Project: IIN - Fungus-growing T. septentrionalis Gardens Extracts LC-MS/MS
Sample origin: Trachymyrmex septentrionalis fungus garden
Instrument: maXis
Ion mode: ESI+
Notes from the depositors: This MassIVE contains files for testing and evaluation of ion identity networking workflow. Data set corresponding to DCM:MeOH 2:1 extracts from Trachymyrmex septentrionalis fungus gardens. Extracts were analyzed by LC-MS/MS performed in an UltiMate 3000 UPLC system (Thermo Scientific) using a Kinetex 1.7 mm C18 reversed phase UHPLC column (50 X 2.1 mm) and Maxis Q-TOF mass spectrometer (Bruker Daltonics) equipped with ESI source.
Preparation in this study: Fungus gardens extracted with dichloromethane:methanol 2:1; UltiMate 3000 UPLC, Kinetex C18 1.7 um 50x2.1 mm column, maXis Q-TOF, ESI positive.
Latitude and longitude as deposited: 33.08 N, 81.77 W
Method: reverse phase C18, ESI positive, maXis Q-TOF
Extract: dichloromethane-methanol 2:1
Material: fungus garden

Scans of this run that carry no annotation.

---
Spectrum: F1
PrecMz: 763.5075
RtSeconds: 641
mass_to_charge: [96.054, 120.972, 136.125, 164.008, 439.201, 492.369, 539.348, 599.517, 600.501, 621.505, 622.493, 651.388, 719.471, 720.491]
h: [17, 33, 14, 100, 16, 18, 13, 45, 23, 73, 30, 17, 26, 14]

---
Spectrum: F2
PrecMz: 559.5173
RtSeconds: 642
mass_to_charge: [243.117, 261.118, 291.158, 350.967, 425.059, 430.987, 470.339, 516.438, 517.436, 556.576, 557.412, 559.514]
h: [12, 7, 9, 8, 11, 8, 10, 7, 5, 8, 10, 100]

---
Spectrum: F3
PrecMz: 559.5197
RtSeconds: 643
mass_to_charge: [196.147, 226.041, 330.847, 352.924, 386.332, 397.905, 503.294, 515.322, 521.400, 559.518]
h: [12, 11, 6, 8, 8, 11, 10, 7, 6, 100]

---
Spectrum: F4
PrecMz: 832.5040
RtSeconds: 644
mass_to_charge: [133.099, 167.053, 170.098, 207.019, 221.085, 267.947, 292.068, 299.065, 301.209, 355.069, 439.207, 566.061, 576.258, 832.509]
h: [17, 17, 25, 18, 16, 20, 26, 18, 17, 15, 18, 23, 28, 100]

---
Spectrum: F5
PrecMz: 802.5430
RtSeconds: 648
mass_to_charge: [146.980, 164.991, 226.905, 226.948, 473.334, 597.485, 597.583, 619.463, 620.459, 621.496, 743.473, 754.115, 754.427, 802.536]
h: [100, 12, 11, 13, 11, 10, 12, 59, 20, 23, 20, 11, 13, 51]

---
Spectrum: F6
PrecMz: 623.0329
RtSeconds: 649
mass_to_charge: [331.953, 351.960, 393.969, 413.974, 415.965, 455.982, 475.998, 477.985, 478.970, 519.996, 540.006, 541.009, 558.008, 623.037]
h: [35, 11, 38, 13, 12, 20, 36, 33, 16, 16, 100, 17, 38, 89]

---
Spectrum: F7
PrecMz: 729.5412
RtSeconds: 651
mass_to_charge: [117.953, 187.013, 213.045, 486.955, 587.535, 671.026, 685.434, 690.459, 706.156, 707.155, 708.489, 727.276, 728.003, 729.542]
h: [6, 6, 6, 5, 6, 7, 16, 5, 8, 5, 7, 7, 11, 100]

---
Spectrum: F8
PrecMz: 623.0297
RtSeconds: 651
mass_to_charge: [230.918, 311.951, 331.961, 351.956, 393.960, 415.984, 455.981, 475.993, 477.994, 539.947, 540.001, 541.003, 559.016, 623.031]
h: [9, 9, 21, 13, 14, 16, 12, 11, 31, 9, 100, 18, 9, 100]

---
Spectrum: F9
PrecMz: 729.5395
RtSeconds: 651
mass_to_charge: [119.086, 135.967, 203.127, 247.059, 337.177, 351.228, 449.279, 685.443, 686.434, 689.022, 706.155, 712.539, 727.499, 729.544]
h: [7, 7, 7, 5, 7, 8, 7, 24, 8, 7, 6, 6, 7, 100]

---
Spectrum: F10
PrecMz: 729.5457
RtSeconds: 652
mass_to_charge: [97.104, 158.962, 184.886, 263.124, 343.123, 591.545, 685.374, 685.426, 686.428, 706.847, 711.543, 727.471, 727.965, 729.545]
h: [10, 9, 9, 8, 9, 12, 9, 22, 19, 14, 12, 12, 21, 100]

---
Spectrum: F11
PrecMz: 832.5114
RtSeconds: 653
mass_to_charge: [173.091, 236.034, 239.098, 247.094, 265.064, 267.090, 269.979, 415.241, 478.247, 512.694, 519.279, 576.270, 830.460, 832.513]
h: [13, 43, 19, 16, 15, 19, 14, 13, 15, 15, 13, 16, 15, 100]

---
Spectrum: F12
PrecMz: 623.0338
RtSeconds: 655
mass_to_charge: [99.986, 222.961, 331.957, 351.960, 413.981, 415.976, 476.010, 477.992, 540.008, 541.018, 558.019, 565.380, 619.396, 623.028]
h: [15, 13, 24, 23, 32, 27, 32, 51, 99, 20, 61, 14, 18, 100]

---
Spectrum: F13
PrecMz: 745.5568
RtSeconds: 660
mass_to_charge: [158.977, 170.987, 209.189, 272.974, 320.259, 346.302, 349.199, 521.308, 633.057, 633.436, 634.435, 743.559, 743.597, 745.563]
h: [9, 9, 11, 11, 11, 9, 12, 13, 9, 41, 17, 13, 11, 100]

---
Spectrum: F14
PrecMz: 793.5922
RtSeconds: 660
mass_to_charge: [222.015, 259.032, 264.972, 339.158, 395.334, 400.283, 498.988, 513.342, 514.346, 527.344, 673.013, 725.590, 792.064, 793.588]
h: [10, 19, 11, 12, 12, 13, 15, 15, 17, 15, 12, 12, 12, 100]

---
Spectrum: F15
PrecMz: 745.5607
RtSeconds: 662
mass_to_charge: [177.158, 287.197, 300.231, 463.176, 467.673, 521.307, 600.498, 603.532, 633.438, 634.419, 635.436, 725.479, 743.594, 745.560]
h: [11, 15, 16, 10, 19, 26, 16, 15, 25, 17, 12, 18, 17, 100]

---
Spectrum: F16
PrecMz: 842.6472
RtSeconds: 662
mass_to_charge: [268.853, 344.175, 500.968, 535.021, 612.858, 659.238, 725.776, 728.492, 739.432, 784.484, 786.474, 801.023, 840.620, 842.640]
h: [15, 11, 13, 12, 12, 12, 21, 14, 13, 11, 12, 11, 26, 100]

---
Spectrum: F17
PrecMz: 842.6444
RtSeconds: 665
mass_to_charge: [171.118, 209.016, 226.948, 287.982, 379.252, 507.207, 601.336, 626.397, 709.599, 729.544, 730.504, 733.448, 840.665, 842.646]
h: [10, 15, 8, 8, 10, 7, 9, 7, 9, 7, 8, 10, 17, 100]

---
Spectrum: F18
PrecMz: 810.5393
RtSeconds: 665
mass_to_charge: [135.042, 138.051, 213.075, 217.981, 236.030, 237.028, 402.985, 575.487, 575.539, 576.505, 598.487, 626.507, 695.457, 808.567]
h: [14, 26, 12, 14, 100, 14, 16, 25, 13, 14, 13, 12, 16, 18]

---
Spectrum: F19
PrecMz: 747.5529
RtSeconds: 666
mass_to_charge: [272.899, 342.012, 409.173, 465.285, 466.285, 475.295, 521.254, 610.489, 635.385, 635.421, 636.427, 745.443, 745.543, 747.554]
h: [5, 6, 6, 6, 7, 5, 5, 5, 6, 11, 7, 10, 29, 100]

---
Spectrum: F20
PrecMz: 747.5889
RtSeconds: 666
mass_to_charge: [184.073, 319.214, 320.224, 351.198, 354.223, 523.314, 524.322, 525.309, 627.521, 633.419, 635.433, 636.442, 637.457, 745.548]
h: [32, 26, 33, 23, 34, 97, 24, 28, 35, 34, 100, 85, 22, 80]

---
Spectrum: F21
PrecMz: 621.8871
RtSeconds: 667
mass_to_charge: [167.995, 290.905, 331.941, 349.970, 353.949, 393.959, 413.964, 414.978, 455.968, 475.989, 477.991, 497.450, 539.989, 557.998]
h: [14, 13, 25, 14, 16, 27, 33, 14, 33, 22, 13, 15, 100, 31]

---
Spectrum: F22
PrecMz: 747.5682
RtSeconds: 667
mass_to_charge: [266.251, 461.202, 511.337, 547.036, 605.523, 632.094, 633.431, 635.400, 635.456, 636.470, 706.231, 725.143, 745.560, 747.565]
h: [6, 6, 8, 7, 6, 6, 14, 6, 15, 6, 9, 7, 32, 100]

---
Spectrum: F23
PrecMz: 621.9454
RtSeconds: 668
mass_to_charge: [125.973, 251.058, 291.981, 393.955, 413.972, 455.987, 457.977, 477.984, 493.972, 539.952, 540.006, 540.090, 558.015, 620.357]
h: [13, 14, 13, 24, 14, 17, 18, 33, 16, 14, 100, 15, 37, 14]

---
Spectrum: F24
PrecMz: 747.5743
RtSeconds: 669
mass_to_charge: [115.959, 178.036, 224.131, 323.270, 521.309, 606.536, 633.360, 633.436, 634.426, 635.452, 635.501, 745.468, 745.556, 747.567]
h: [14, 13, 12, 15, 30, 18, 15, 36, 18, 16, 14, 18, 100, 73]

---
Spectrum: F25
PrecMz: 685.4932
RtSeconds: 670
mass_to_charge: [173.078, 301.205, 316.909, 341.016, 353.046, 356.198, 558.043, 603.991, 617.507, 618.513, 622.362, 668.613, 682.572, 683.344]
h: [17, 20, 13, 13, 12, 12, 11, 11, 100, 42, 12, 12, 15, 11]

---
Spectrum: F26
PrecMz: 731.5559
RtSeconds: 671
mass_to_charge: [132.985, 184.091, 335.212, 365.225, 526.972, 528.041, 576.487, 669.546, 714.534, 715.563, 727.968, 728.732, 729.550, 731.566]
h: [19, 17, 13, 16, 13, 14, 10, 9, 12, 11, 12, 13, 23, 100]

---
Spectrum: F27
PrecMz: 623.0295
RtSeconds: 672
mass_to_charge: [269.998, 285.950, 331.964, 393.968, 413.970, 415.969, 455.992, 475.995, 477.982, 520.012, 540.010, 558.008, 620.349, 623.032]
h: [20, 11, 18, 15, 17, 13, 24, 33, 29, 13, 83, 28, 11, 100]

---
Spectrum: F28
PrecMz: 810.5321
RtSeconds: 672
mass_to_charge: [146.984, 171.031, 220.014, 236.023, 237.033, 256.059, 330.049, 538.300, 597.453, 597.497, 604.563, 738.471, 748.604, 807.566]
h: [13, 17, 14, 100, 19, 14, 13, 18, 16, 12, 15, 15, 13, 12]

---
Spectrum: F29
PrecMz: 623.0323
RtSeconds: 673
mass_to_charge: [266.912, 310.000, 351.940, 393.953, 415.992, 419.030, 455.947, 456.045, 477.961, 477.990, 539.912, 539.944, 539.989, 540.038]
h: [32, 31, 44, 37, 38, 34, 37, 60, 33, 46, 38, 33, 43, 100]

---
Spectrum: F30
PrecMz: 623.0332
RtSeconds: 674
mass_to_charge: [125.990, 269.935, 335.164, 371.959, 393.965, 395.964, 413.978, 415.972, 455.990, 457.986, 476.003, 477.993, 540.006, 558.026]
h: [17, 31, 17, 30, 30, 19, 40, 18, 54, 23, 31, 40, 100, 53]
